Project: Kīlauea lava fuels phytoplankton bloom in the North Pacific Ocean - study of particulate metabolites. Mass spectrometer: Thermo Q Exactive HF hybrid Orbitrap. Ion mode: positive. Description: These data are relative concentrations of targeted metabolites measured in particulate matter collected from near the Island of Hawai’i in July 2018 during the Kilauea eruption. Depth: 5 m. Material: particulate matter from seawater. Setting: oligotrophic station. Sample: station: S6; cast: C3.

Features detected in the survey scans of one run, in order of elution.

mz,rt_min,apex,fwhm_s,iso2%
289.8333,14.49,8.7e4,211,-
124.0432,14.52,5.9e4,3,-
111.0206,14.52,3.4e5,18,-
91.0296,14.53,1.4e5,2,-
293.8274,14.53,5.9e4,196,-
565.5671,14.53,5.4e4,18,-
105.0451,14.54,1.2e5,14,-
308.7625,14.57,5.0e4,159,-
144.9958,14.59,4.2e4,6,-
95.0496,14.62,4.3e4,29,-
91.0296,14.63,1.3e5,2,-
520.4364,14.64,7.5e4,3,-
306.7655,14.64,3.3e4,60,-
144.9678,14.65,3.5e4,14,-
172.9564,14.66,2.2e5,55,-
512.5042,14.67,7.3e4,5,-
91.0296,14.68,1.2e5,3,-
91.0296,14.72,1.3e5,2,-
105.0451,14.74,1.1e5,2,-
610.1844,14.76,6.8e4,3,32
91.0296,14.77,1.4e5,6,-
587.5489,14.78,8.6e4,5,-
610.6250,14.78,5.1e4,4,-
105.0451,14.80,1.1e5,4,-
407.7477,14.89,4.3e4,90,-
111.0205,14.90,3.0e5,10,-
680.4803,14.90,2.5e5,3,10
708.5117,14.90,2.2e5,3,13
222.6132,14.90,3.5e4,8,-
685.4355,14.91,5.1e4,3,-
132.0557,14.92,3.6e4,133,-
144.9678,14.96,3.3e4,13,-
111.5220,14.96,3.2e4,5,-
222.6132,14.99,3.3e4,8,-
91.0296,15.01,1.3e5,4,-
111.0205,15.02,3.0e5,7,-
111.0205,15.09,2.6e5,3,-
144.9706,15.09,4.9e4,6,-
594.6018,15.12,8.9e4,6,-
593.5983,15.14,2.1e5,6,-
144.9936,15.14,5.6e4,6,-
107.0607,15.14,3.4e4,205,-
349.7890,15.16,4.6e4,116,-
105.0451,15.19,1.2e5,36,-
91.0296,15.22,1.4e5,17,-
222.6131,15.23,3.2e4,15,-
144.9681,15.24,5.0e4,17,-
111.0206,15.25,2.8e5,60,-
540.5355,15.25,6.8e4,8,-
314.7794,15.27,4.3e4,84,-
104.0373,15.30,5.8e4,326,-
750.4074,15.33,5.7e4,4,46
182.0330,15.33,3.6e5,555,-
216.0964,15.37,6.1e4,77,-
277.8500,15.37,3.3e4,154,-
144.9960,15.42,3.9e4,13,-
91.0296,15.42,1.3e5,8,-
105.0451,15.43,1.1e5,2,-
102.1282,15.44,1.4e5,1,-
152.0566,15.45,5.1e4,241,-
105.0451,15.48,1.2e5,3,-
711.0702,15.49,1.2e5,204,-
164.9205,15.50,8.2e4,194,-
144.9942,15.50,4.3e4,2,-
105.0451,15.52,1.1e5,3,-
714.0286,15.55,4.4e4,186,-
105.0451,15.56,1.1e5,4,-
144.9937,15.60,5.1e4,10,-
716.0257,15.61,7.7e4,216,-
105.0451,15.65,1.2e5,4,-
718.0227,15.67,9.0e4,210,-
105.0451,15.69,1.2e5,2,-
720.0197,15.72,7.4e4,202,-
709.0732,15.72,6.2e4,207,-
105.0451,15.72,1.0e5,2,-
338.0502,15.72,4.6e4,181,-
568.5668,15.75,3.5e4,8,-
144.9934,15.76,5.3e4,4,-
105.0451,15.79,1.0e5,2,-
105.0451,15.83,1.1e5,2,-
340.0474,15.83,4.2e4,166,-
144.9957,15.83,3.8e4,7,-
105.0451,15.88,1.1e5,3,-
105.0451,15.90,1.1e5,4,-
116.1437,15.90,5.2e4,648,-
292.7849,15.92,3.9e4,97,-
717.0614,15.93,6.4e4,197,-
144.9963,15.93,3.2e4,8,-
144.9946,15.94,4.6e4,8,-
105.0451,15.97,1.0e5,3,-
115.0590,16.00,4.9e4,31,-
217.8943,16.04,6.6e4,177,-
273.8558,16.04,4.4e4,149,-
142.9386,16.04,3.4e4,182,-
115.5574,16.07,5.8e4,144,-
115.0603,16.09,3.7e4,41,-
105.0451,16.15,9.7e4,5,-
105.0451,16.18,1.1e5,6,-
153.9934,16.28,5.1e4,3,-
212.9860,16.28,4.0e4,2,-
